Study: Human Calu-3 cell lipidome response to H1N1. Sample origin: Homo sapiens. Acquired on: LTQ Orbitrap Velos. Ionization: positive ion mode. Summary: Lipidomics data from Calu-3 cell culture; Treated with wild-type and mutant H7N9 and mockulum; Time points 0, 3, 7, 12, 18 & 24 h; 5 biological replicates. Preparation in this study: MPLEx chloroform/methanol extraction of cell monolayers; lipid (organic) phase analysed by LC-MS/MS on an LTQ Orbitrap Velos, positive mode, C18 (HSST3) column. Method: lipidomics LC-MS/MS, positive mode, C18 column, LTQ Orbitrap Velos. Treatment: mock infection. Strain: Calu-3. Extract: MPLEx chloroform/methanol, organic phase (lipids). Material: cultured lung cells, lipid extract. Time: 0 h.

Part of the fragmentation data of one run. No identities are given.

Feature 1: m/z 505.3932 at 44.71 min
185.1079/141,323.2584/98,387.3221/116,417.2906/138,418.3054/106,429.2833/96,445.4550/252,447.3561/100,470.4832/217,487.5161/999,488.4724/422,489.4192/127,495.7265/94,497.0710/355

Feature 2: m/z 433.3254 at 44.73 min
98.9828/999,149.0211/356,208.9498/122,210.9466/157

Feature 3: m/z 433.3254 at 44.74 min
85.0625/62,127.0304/253,141.1264/276,148.9353/83,208.9564/68,210.9184/96,275.0658/568,289.0781/792,293.1773/97,307.2838/77,318.8436/151,320.8666/999,322.8499/725,416.1706/64

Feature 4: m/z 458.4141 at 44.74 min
98.0952/27,116.1056/22,156.1362/130,174.1465/999,325.3060/504,440.4039/49,458.4142/844

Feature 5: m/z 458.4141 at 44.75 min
156.0634/46,174.0743/579,325.2883/999,326.3302/33,440.3852/127,441.2692/45

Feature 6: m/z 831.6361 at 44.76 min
146.9796/27,184.0705/977,185.0742/90,265.0039/40,283.0147/999,503.1522/22,549.4788/243,571.4621/31,648.4964/67,772.4880/27

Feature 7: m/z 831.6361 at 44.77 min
184.0517/133,282.9779/999,475.0815/84,503.3492/75,549.5555/312,571.4820/436,575.4341/56,589.5748/53,649.5335/54,746.6370/84,770.4762/115,772.5894/284,813.6136/101,814.7374/60

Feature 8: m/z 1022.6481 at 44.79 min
429.0119/50,464.4743/43,518.5228/346,536.5033/55,842.7805/46,879.5476/50,883.1481/59,937.5509/124,962.2975/65,964.4277/63,986.5796/62,990.9772/33,1004.7777/999,1005.7780/36

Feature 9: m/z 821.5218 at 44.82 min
120.9643/226,184.0705/999,185.0736/122,194.9988/118,293.2238/113,311.2326/206,339.2843/959,363.2820/154,384.1475/192,385.1521/114,385.2670/419,459.2392/343,483.2408/339,734.5159/117

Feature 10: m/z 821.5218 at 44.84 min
339.2297/170,385.3156/196,459.2433/757,460.9470/114,482.4581/136,483.3276/891,527.4794/92,602.3065/250,603.3974/203,649.7517/184,734.5853/99,762.6152/115,803.6750/999,813.7192/108

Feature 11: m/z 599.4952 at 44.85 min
91.0531/166,93.0688/127,95.0844/357,105.0686/177,109.0999/206,119.0841/257,121.0995/142,123.1153/127,131.0838/126,133.0995/176,203.1764/202,239.2336/116,313.2696/999,599.4952/404

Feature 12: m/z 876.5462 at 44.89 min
500.3291/101,616.5837/126,658.5464/104,687.9043/155,691.6458/373,702.5532/112,771.4740/102,789.5559/132,790.5614/163,791.5544/999,813.7196/166,817.5819/487,818.5817/153,859.1027/179
